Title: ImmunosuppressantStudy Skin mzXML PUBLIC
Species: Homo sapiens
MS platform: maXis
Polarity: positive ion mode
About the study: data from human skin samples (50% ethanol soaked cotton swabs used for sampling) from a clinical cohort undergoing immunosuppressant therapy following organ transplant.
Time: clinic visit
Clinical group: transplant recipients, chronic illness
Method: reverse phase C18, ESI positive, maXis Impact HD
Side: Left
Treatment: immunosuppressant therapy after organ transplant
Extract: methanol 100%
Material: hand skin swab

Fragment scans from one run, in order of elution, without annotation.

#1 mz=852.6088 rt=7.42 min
852.609 [100] / 173.153 [2] / 174.160 [1]

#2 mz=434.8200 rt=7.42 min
387.267 [100] / 369.251 [98] / 115.077 [76] / 115.105 [76] / 187.098 [74] / 215.123 [74] / 265.096 [74] / 294.240 [74] / 317.182 [74] / 156.997 [72]

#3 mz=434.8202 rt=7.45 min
371.244 [100] / 429.284 [88] / 323.250 [84] / 311.222 [82] / 313.205 [75] / 177.129 [71] / 369.260 [66] / 373.235 [66] / 105.074 [64] / 293.114 [64]

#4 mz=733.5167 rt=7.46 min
133.088 [100] / 89.060 [36] / 177.113 [33] / 221.138 [29] / 731.442 [23] / 225.255 [19] / 265.167 [17] / 239.149 [16] / 377.219 [15] / 730.470 [14]

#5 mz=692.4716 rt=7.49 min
133.086 [100] / 177.114 [54] / 89.061 [32] / 333.189 [27] / 283.174 [25] / 377.217 [23] / 117.095 [22] / 184.074 [20] / 144.076 [18] / 413.285 [17]

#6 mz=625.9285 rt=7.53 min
623.031 [100] / 133.087 [61] / 624.034 [46] / 89.061 [36] / 177.113 [26] / 622.027 [22] / 144.079 [15] / 333.186 [13] / 541.006 [11] / 377.217 [11]

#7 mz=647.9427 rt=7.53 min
133.087 [100] / 89.062 [39] / 283.178 [35] / 177.113 [34] / 184.073 [30] / 377.212 [25] / 419.222 [24] / 421.241 [23] / 134.089 [20] / 333.192 [20]

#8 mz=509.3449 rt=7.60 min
509.342 [100] / 506.351 [11] / 507.339 [11] / 201.166 [11] / 175.144 [10] / 363.220 [8] / 197.082 [7] / 135.118 [6] / 187.153 [6] / 157.088 [6]

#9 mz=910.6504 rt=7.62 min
910.651 [100] / 173.154 [2] / 906.691 [1]

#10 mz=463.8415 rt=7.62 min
429.281 [100] / 117.090 [95] / 173.155 [87] / 371.240 [81] / 427.296 [76] / 445.318 [69] / 331.215 [59] / 448.296 [50] / 215.125 [49] / 115.077 [46]

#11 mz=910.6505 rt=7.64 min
909.649 [100] / 910.651 [60]

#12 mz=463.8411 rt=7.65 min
429.284 [100] / 369.260 [96] / 173.154 [90] / 311.218 [75] / 427.304 [66] / 117.093 [64] / 371.241 [61] / 445.309 [55] / 215.124 [55] / 313.191 [47]

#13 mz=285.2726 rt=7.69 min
135.119 [100] / 93.069 [97] / 125.098 [94] / 91.053 [83] / 107.086 [64] / 81.071 [63] / 97.105 [52] / 97.065 [51] / 107.129 [48] / 150.135 [48]

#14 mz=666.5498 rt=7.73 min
184.075 [100] / 311.294 [22] / 117.093 [21] / 663.449 [20] / 664.445 [19] / 211.100 [16] / 663.484 [15] / 523.354 [13] / 664.496 [12] / 447.308 [12]

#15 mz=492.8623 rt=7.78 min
173.153 [100] / 313.274 [86] / 217.143 [61] / 429.284 [61] / 117.091 [53] / 369.261 [53] / 314.277 [51] / 455.371 [50] / 371.239 [37] / 387.275 [32]

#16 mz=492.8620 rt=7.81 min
117.092 [100] / 173.155 [100] / 369.263 [93] / 371.239 [87] / 429.283 [82] / 115.113 [66] / 427.303 [46] / 231.196 [43] / 311.220 [38] / 447.289 [38]

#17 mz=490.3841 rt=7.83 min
173.154 [100] / 117.092 [75] / 371.240 [47] / 369.259 [37] / 175.132 [35] / 311.219 [32] / 231.196 [31] / 429.281 [31] / 115.111 [29] / 233.174 [28]

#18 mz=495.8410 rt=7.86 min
495.841 [100] / 311.220 [7] / 429.278 [7] / 369.263 [7] / 173.153 [6] / 311.291 [6] / 371.245 [6] / 389.249 [5] / 273.170 [5] / 447.295 [4]

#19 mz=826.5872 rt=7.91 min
311.294 [100] / 312.297 [25] / 227.128 [11] / 523.315 [11] / 825.006 [10] / 823.560 [9] / 301.140 [9] / 313.294 [8] / 809.548 [8] / 107.094 [8]

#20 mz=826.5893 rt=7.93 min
311.294 [100] / 824.563 [15] / 826.578 [15] / 823.527 [14] / 802.534 [14] / 323.225 [13] / 295.163 [12] / 312.292 [12] / 171.100 [12] / 133.088 [11]

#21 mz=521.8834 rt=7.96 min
173.154 [100] / 371.242 [40] / 117.092 [40] / 233.176 [39] / 115.113 [39] / 519.327 [32] / 231.196 [26] / 427.303 [24] / 387.270 [24] / 445.314 [22]

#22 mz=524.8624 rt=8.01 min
524.862 [100] / 173.153 [4] / 369.261 [4] / 429.281 [3] / 311.220 [3] / 389.250 [3] / 371.240 [2] / 427.304 [2] / 505.334 [2] / 387.271 [2]

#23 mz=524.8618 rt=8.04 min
524.862 [100] / 173.155 [5] / 371.241 [3] / 117.092 [3] / 115.111 [3] / 429.279 [3] / 311.220 [3] / 447.292 [2] / 369.263 [2] / 389.247 [2]

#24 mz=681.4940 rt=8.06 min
679.438 [100] / 133.088 [79] / 177.113 [61] / 89.061 [44] / 221.139 [28] / 377.215 [19] / 283.174 [19] / 333.188 [18] / 495.269 [13] / 87.046 [11]

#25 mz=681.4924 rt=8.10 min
679.437 [100] / 495.264 [42] / 551.325 [35] / 607.408 [27] / 423.196 [24] / 678.462 [19] / 211.096 [19] / 491.333 [17] / 415.234 [17] / 133.087 [15]

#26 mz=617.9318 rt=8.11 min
133.087 [100] / 177.112 [86] / 89.061 [57] / 540.004 [52] / 377.216 [48] / 283.177 [34] / 613.342 [28] / 221.139 [27] / 333.191 [23] / 144.075 [22]

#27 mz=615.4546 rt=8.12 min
133.087 [100] / 177.113 [79] / 89.061 [61] / 333.188 [27] / 377.213 [26] / 117.091 [23] / 221.137 [19] / 283.173 [18] / 329.245 [18] / 421.238 [17]

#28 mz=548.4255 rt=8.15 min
173.154 [100] / 117.093 [61] / 115.113 [56] / 233.175 [31] / 175.134 [28] / 429.281 [23] / 371.237 [21] / 505.333 [18] / 369.261 [18] / 231.195 [16]

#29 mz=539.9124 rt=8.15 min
117.092 [100] / 173.154 [79] / 233.176 [25] / 311.218 [24] / 429.283 [23] / 115.114 [20] / 371.241 [19] / 175.133 [19] / 231.194 [18] / 369.262 [13]

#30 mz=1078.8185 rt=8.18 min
173.154 [100] / 1078.817 [64] / 115.113 [35] / 231.196 [29] / 117.092 [19] / 174.157 [11] / 175.134 [10] / 233.176 [8] / 289.237 [8] / 291.215 [4]

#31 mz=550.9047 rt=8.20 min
173.154 [100] / 117.093 [52] / 115.113 [42] / 371.240 [29] / 231.195 [28] / 369.260 [27] / 429.283 [24] / 311.219 [21] / 233.174 [21] / 174.158 [20]

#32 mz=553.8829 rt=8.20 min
553.883 [100] / 173.154 [5] / 371.242 [2] / 115.113 [2] / 429.283 [2] / 551.389 [2] / 311.218 [2] / 369.259 [2] / 447.291 [1] / 505.332 [1]

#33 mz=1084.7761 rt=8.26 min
1084.773 [100] / 617.439 [9] / 173.155 [6] / 619.442 [4] / 618.431 [4] / 207.099 [4] / 231.193 [4] / 425.254 [4] / 1081.748 [4] / 87.046 [3]

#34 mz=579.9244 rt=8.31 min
173.154 [100] / 115.113 [54] / 117.092 [51] / 231.196 [31] / 233.174 [25] / 429.282 [24] / 369.260 [19] / 445.315 [19] / 371.239 [19] / 175.133 [19]

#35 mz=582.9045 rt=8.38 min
582.904 [100] / 173.154 [3] / 115.113 [2] / 311.219 [2] / 429.282 [1] / 369.260 [1] / 117.092 [1] / 371.241 [1] / 563.376 [1] / 387.273 [1]

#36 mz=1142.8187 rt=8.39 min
1142.818 [100] / 173.154 [7] / 1138.865 [4] / 174.158 [2] / 115.112 [2] / 1139.866 [2] / 232.195 [1] / 1137.850 [1] / 231.197 [1] / 117.094 [1]

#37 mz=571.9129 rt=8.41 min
173.154 [100] / 117.091 [59] / 115.114 [49] / 371.240 [36] / 429.283 [31] / 372.243 [26] / 233.175 [25] / 485.347 [22] / 174.158 [19] / 311.222 [19]

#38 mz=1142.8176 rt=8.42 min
1142.818 [100] / 173.154 [6] / 115.110 [5] / 1138.863 [5] / 633.446 [4] / 159.138 [3] / 634.444 [3] / 590.404 [2] / 664.465 [2] / 93.072 [2]

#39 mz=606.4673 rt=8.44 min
173.154 [100] / 117.092 [50] / 175.133 [34] / 115.112 [31] / 231.195 [24] / 233.174 [24] / 371.240 [19] / 369.261 [17] / 262.252 [16] / 543.390 [16]

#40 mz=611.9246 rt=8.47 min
611.925 [100] / 173.154 [6] / 429.280 [2] / 115.113 [2] / 117.092 [2] / 231.196 [2] / 371.240 [2] / 311.221 [2] / 369.260 [2] / 485.345 [1]

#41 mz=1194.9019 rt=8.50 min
173.155 [100] / 1194.901 [55] / 115.113 [34] / 231.196 [34] / 117.092 [17] / 175.134 [10] / 174.158 [10] / 233.176 [9] / 289.237 [8] / 347.280 [4]

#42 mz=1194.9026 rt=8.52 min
173.154 [100] / 1194.901 [55] / 115.113 [31] / 231.196 [28] / 117.092 [14] / 174.158 [10] / 175.133 [9] / 289.237 [9] / 233.175 [9] / 232.199 [4]

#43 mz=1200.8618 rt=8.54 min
1200.862 [100] / 173.154 [7] / 1197.910 [3] / 1196.908 [3] / 115.113 [2] / 174.158 [2] / 1195.900 [2] / 117.092 [1] / 231.195 [1] / 1198.917 [1]

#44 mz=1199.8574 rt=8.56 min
1199.857 [100] / 173.155 [12] / 1195.906 [6] / 115.112 [5] / 1196.907 [5] / 231.197 [4] / 174.157 [3] / 233.172 [2] / 1197.910 [2] / 117.091 [2]

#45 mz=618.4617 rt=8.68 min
540.007 [100] / 117.092 [75] / 477.990 [39] / 333.168 [38] / 558.014 [31] / 173.152 [28] / 475.996 [28] / 393.971 [24] / 361.195 [24] / 455.990 [19]

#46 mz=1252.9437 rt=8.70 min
173.154 [100] / 1252.944 [62] / 115.113 [43] / 231.195 [33] / 117.092 [20] / 174.157 [18] / 175.133 [13] / 289.237 [10] / 233.174 [9] / 116.116 [8]

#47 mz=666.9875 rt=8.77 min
173.154 [100] / 115.113 [39] / 231.196 [37] / 117.092 [30] / 233.175 [22] / 429.282 [17] / 371.239 [15] / 175.133 [14] / 369.262 [14] / 174.158 [11]

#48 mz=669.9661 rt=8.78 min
669.967 [100] / 173.154 [7] / 231.196 [2] / 115.113 [2] / 429.282 [2] / 117.093 [2] / 371.240 [2] / 311.220 [2] / 369.261 [1] / 487.323 [1]

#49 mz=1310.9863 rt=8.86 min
173.155 [100] / 115.113 [64] / 1310.976 [57] / 231.197 [34] / 117.092 [28] / 175.133 [19] / 233.174 [14] / 289.235 [12] / 115.079 [10] / 174.156 [9]

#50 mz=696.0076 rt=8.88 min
173.154 [100] / 115.112 [59] / 693.497 [58] / 231.195 [57] / 117.091 [40] / 485.342 [30] / 174.155 [29] / 487.316 [25] / 692.509 [24] / 429.282 [24]

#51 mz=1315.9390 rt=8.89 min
1315.942 [100] / 173.155 [12] / 670.030 [8] / 188.083 [7] / 289.243 [7] / 115.110 [7] / 669.510 [6] / 167.080 [6] / 285.177 [6] / 226.089 [6]

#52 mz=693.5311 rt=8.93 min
173.154 [100] / 115.113 [36] / 231.196 [34] / 117.092 [34] / 233.175 [29] / 175.134 [18] / 371.241 [13] / 429.282 [13] / 174.158 [11] / 369.262 [10]

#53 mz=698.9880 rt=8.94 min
698.988 [100] / 173.154 [5] / 115.113 [3] / 231.196 [2] / 371.240 [2] / 429.282 [1] / 185.135 [1] / 214.156 [1] / 117.092 [1] / 679.462 [1]

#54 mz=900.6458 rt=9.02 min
233.175 [100] / 117.092 [99] / 447.295 [86] / 621.418 [81] / 679.459 [78] / 175.134 [77] / 563.374 [67] / 737.501 [56] / 505.332 [54] / 173.156 [52]

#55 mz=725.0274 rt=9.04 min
173.155 [100] / 115.113 [41] / 117.094 [35] / 231.195 [31] / 233.173 [22] / 698.482 [19] / 185.133 [18] / 175.133 [17] / 447.288 [16] / 387.272 [15]

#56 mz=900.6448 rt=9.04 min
175.132 [100] / 233.174 [83] / 117.093 [73] / 505.332 [64] / 563.376 [62] / 621.417 [61] / 679.458 [56] / 795.547 [51] / 447.291 [41] / 853.583 [40]

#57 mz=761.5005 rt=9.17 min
728.006 [100] / 727.505 [76] / 728.509 [40] / 729.008 [17] / 759.538 [17] / 283.263 [12] / 307.264 [8] / 729.519 [7] / 758.533 [6] / 151.113 [5]

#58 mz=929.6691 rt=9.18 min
117.092 [100] / 173.153 [94] / 233.176 [82] / 175.133 [77] / 929.662 [76] / 621.419 [69] / 447.292 [60] / 563.377 [55] / 115.077 [46] / 389.252 [44]

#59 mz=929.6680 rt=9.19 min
117.092 [100] / 173.153 [83] / 233.176 [79] / 737.501 [71] / 621.417 [53] / 505.336 [50] / 175.133 [48] / 679.463 [48] / 929.673 [43] / 563.376 [42]

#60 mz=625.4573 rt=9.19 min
622.029 [100] / 623.032 [34] / 211.095 [25] / 173.154 [19] / 117.093 [17] / 447.294 [15] / 621.419 [15] / 623.463 [15] / 505.334 [13] / 563.377 [13]

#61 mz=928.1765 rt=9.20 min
173.154 [100] / 233.175 [80] / 175.133 [79] / 117.092 [74] / 231.197 [55] / 621.416 [48] / 447.295 [41] / 853.582 [40] / 679.460 [39] / 115.113 [38]

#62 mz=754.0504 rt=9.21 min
173.154 [100] / 231.196 [44] / 115.114 [37] / 233.175 [28] / 227.201 [27] / 117.093 [27] / 751.602 [27] / 371.240 [27] / 289.238 [25] / 174.158 [24]

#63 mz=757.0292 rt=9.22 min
757.029 [100] / 173.155 [19] / 231.196 [7] / 115.113 [5] / 185.135 [4] / 371.240 [3] / 487.326 [3] / 369.263 [3] / 429.284 [3] / 117.093 [3]

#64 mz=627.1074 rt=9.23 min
563.378 [100] / 621.417 [95] / 505.336 [90] / 447.293 [79] / 389.251 [76] / 371.238 [64] / 175.135 [48] / 117.091 [43] / 233.178 [40] / 173.158 [40]

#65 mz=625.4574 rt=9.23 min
622.028 [100] / 623.034 [35] / 447.296 [28] / 540.008 [26] / 621.421 [25] / 389.251 [21] / 563.377 [18] / 505.333 [18] / 313.197 [17] / 211.094 [16]

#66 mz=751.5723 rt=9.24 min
173.154 [100] / 231.196 [42] / 115.113 [32] / 117.092 [31] / 233.175 [28] / 175.134 [20] / 429.283 [11] / 174.156 [10] / 371.240 [9] / 289.237 [9]

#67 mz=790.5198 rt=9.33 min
756.524 [100] / 757.025 [87] / 757.528 [44] / 309.275 [29] / 788.572 [13] / 787.595 [12] / 787.570 [12] / 758.529 [9] / 758.033 [9] / 310.279 [7]

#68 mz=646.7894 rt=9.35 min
505.330 [100] / 447.294 [97] / 389.249 [77] / 363.218 [70] / 563.377 [68] / 233.172 [65] / 621.416 [65] / 564.375 [59] / 117.092 [52] / 157.122 [52]

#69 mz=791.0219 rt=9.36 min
757.028 [100] / 756.529 [77] / 757.530 [59] / 758.035 [32] / 309.277 [18] / 310.287 [14] / 758.534 [13] / 787.608 [12] / 101.073 [11] / 227.126 [10]

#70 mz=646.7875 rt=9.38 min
505.334 [100] / 563.377 [95] / 227.200 [91] / 447.293 [88] / 255.233 [84] / 621.417 [75] / 389.250 [66] / 438.288 [58] / 175.134 [55] / 117.090 [54]

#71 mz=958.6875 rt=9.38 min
117.092 [100] / 233.177 [90] / 563.378 [86] / 737.504 [65] / 447.293 [61] / 795.546 [54] / 621.419 [53] / 679.460 [52] / 157.122 [52] / 115.077 [48]

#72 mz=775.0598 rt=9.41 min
173.156 [100] / 117.093 [34] / 115.111 [28] / 174.157 [24] / 429.286 [22] / 233.174 [22] / 175.134 [22] / 231.196 [19] / 445.306 [15] / 371.241 [14]

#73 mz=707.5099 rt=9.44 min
227.201 [100] / 467.304 [94] / 705.522 [80] / 496.326 [70] / 117.092 [56] / 447.290 [53] / 621.419 [44] / 233.174 [43] / 679.460 [42] / 175.133 [40]

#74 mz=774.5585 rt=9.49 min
173.155 [100] / 115.113 [43] / 117.093 [43] / 231.196 [25] / 175.135 [18] / 429.282 [18] / 233.174 [13] / 371.244 [13] / 369.262 [12] / 174.158 [11]

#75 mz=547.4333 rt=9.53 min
263.162 [100] / 264.164 [19] / 547.430 [16] / 217.119 [3] / 135.119 [3] / 265.168 [3] / 487.273 [2] / 97.058 [2] / 195.143 [2]

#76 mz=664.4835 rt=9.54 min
447.293 [100] / 505.332 [99] / 621.421 [95] / 117.094 [68] / 389.246 [64] / 563.375 [59] / 313.201 [55] / 175.133 [51] / 233.174 [47] / 371.237 [41]

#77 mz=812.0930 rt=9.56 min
173.155 [100] / 231.195 [45] / 233.175 [36] / 115.112 [33] / 175.134 [32] / 283.260 [21] / 117.091 [21] / 255.233 [18] / 174.157 [18] / 249.207 [18]

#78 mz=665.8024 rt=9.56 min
663.555 [100] / 621.417 [69] / 447.295 [54] / 389.253 [44] / 505.336 [43] / 438.289 [37] / 563.375 [37] / 496.328 [32] / 117.093 [30] / 175.133 [29]

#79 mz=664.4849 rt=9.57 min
447.291 [100] / 563.379 [94] / 621.417 [92] / 389.252 [88] / 505.335 [78] / 117.093 [68] / 233.175 [59] / 175.133 [58] / 409.264 [57] / 448.299 [55]

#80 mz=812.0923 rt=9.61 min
173.154 [100] / 231.196 [42] / 115.113 [41] / 117.093 [30] / 214.156 [23] / 233.175 [21] / 185.135 [18] / 175.134 [17] / 289.238 [15] / 429.283 [13]

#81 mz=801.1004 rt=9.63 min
173.154 [100] / 231.195 [43] / 117.093 [38] / 115.113 [37] / 233.175 [23] / 371.238 [22] / 799.569 [16] / 487.327 [12] / 175.134 [11] / 174.159 [11]

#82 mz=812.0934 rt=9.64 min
173.154 [100] / 115.113 [51] / 231.196 [40] / 117.092 [34] / 214.156 [21] / 233.176 [20] / 185.135 [16] / 175.134 [13] / 429.282 [13] / 371.241 [13]

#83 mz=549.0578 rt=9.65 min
371.245 [100] / 173.154 [96] / 311.222 [62] / 333.223 [55] / 505.332 [55] / 369.263 [54] / 298.342 [50] / 503.349 [45] / 447.291 [43] / 427.296 [42]

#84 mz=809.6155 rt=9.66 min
173.155 [100] / 115.113 [41] / 231.196 [35] / 117.092 [35] / 233.175 [20] / 175.134 [12] / 429.282 [12] / 214.155 [10] / 185.135 [10] / 289.238 [9]

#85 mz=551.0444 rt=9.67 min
551.042 [100] / 544.877 [14] / 485.341 [13] / 115.113 [12] / 173.153 [11] / 117.091 [11] / 372.255 [10] / 371.241 [10] / 311.219 [10] / 505.326 [8]

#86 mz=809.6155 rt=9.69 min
173.155 [100] / 115.113 [39] / 231.196 [33] / 117.093 [25] / 233.175 [19] / 175.134 [17] / 371.240 [11] / 429.282 [10] / 289.238 [9] / 174.158 [8]

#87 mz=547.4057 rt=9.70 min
117.092 [100] / 277.183 [80] / 115.114 [68] / 370.254 [62] / 387.270 [60] / 372.237 [54] / 429.287 [54] / 445.317 [54] / 175.134 [53] / 488.328 [53]

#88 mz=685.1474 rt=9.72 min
683.543 [100] / 347.218 [28] / 505.333 [23] / 389.252 [20] / 621.419 [20] / 563.372 [20] / 679.457 [18] / 233.177 [18] / 447.290 [18] / 117.091 [15]

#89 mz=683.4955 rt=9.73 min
563.374 [100] / 175.134 [96] / 505.337 [88] / 447.295 [80] / 496.331 [80] / 389.250 [75] / 679.467 [71] / 621.415 [66] / 115.077 [59] / 313.198 [54]

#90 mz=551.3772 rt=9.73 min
551.379 [100] / 394.233 [20] / 505.349 [18] / 173.150 [18] / 137.063 [17] / 185.075 [17] / 206.981 [17] / 549.371 [17] / 297.134 [16] / 371.241 [16]

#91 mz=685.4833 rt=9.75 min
505.332 [100] / 683.542 [82] / 447.293 [73] / 389.250 [61] / 679.461 [52] / 563.373 [51] / 347.218 [41] / 233.175 [38] / 117.092 [35] / 506.340 [34]

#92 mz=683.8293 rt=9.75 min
679.455 [100] / 389.253 [90] / 621.420 [80] / 505.331 [65] / 117.092 [64] / 563.378 [58] / 447.292 [55] / 233.174 [53] / 371.240 [48] / 331.210 [46]

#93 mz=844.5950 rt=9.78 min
844.595 [100] / 173.155 [25] / 115.113 [14] / 231.195 [14] / 214.157 [9] / 371.242 [9] / 185.135 [8] / 841.607 [7] / 347.286 [7] / 429.282 [7]

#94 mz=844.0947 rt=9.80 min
844.094 [100] / 173.155 [15] / 115.114 [8] / 231.196 [7] / 214.157 [6] / 117.093 [5] / 185.135 [4] / 429.282 [3] / 371.242 [3] / 369.262 [3]

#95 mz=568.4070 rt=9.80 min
371.244 [100] / 115.114 [58] / 173.158 [54] / 429.285 [51] / 554.875 [42] / 564.375 [38] / 505.341 [37] / 387.276 [35] / 467.335 [31] / 399.781 [28]

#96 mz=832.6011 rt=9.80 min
173.155 [100] / 115.114 [49] / 307.264 [32] / 231.195 [32] / 117.091 [31] / 233.175 [27] / 371.242 [27] / 175.133 [24] / 487.325 [21] / 369.267 [18]

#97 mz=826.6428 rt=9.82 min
826.645 [100] / 173.152 [24] / 233.174 [17] / 283.262 [14] / 485.291 [13] / 117.092 [12] / 159.138 [10] / 232.196 [10] / 451.248 [9] / 361.230 [8]

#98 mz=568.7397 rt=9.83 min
173.154 [100] / 117.093 [97] / 429.280 [82] / 371.243 [77] / 563.376 [72] / 427.300 [56] / 231.197 [52] / 445.313 [52] / 311.224 [51] / 289.244 [44]

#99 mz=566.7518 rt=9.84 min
173.153 [100] / 563.375 [90] / 117.094 [67] / 115.114 [61] / 255.154 [59] / 429.284 [46] / 505.338 [46] / 282.284 [46] / 447.295 [43] / 371.248 [43]

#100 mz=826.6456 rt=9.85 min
826.643 [100] / 173.154 [38] / 284.264 [15] / 233.176 [13] / 487.316 [11] / 231.194 [10] / 175.133 [9] / 117.088 [9] / 115.112 [9] / 233.150 [8]
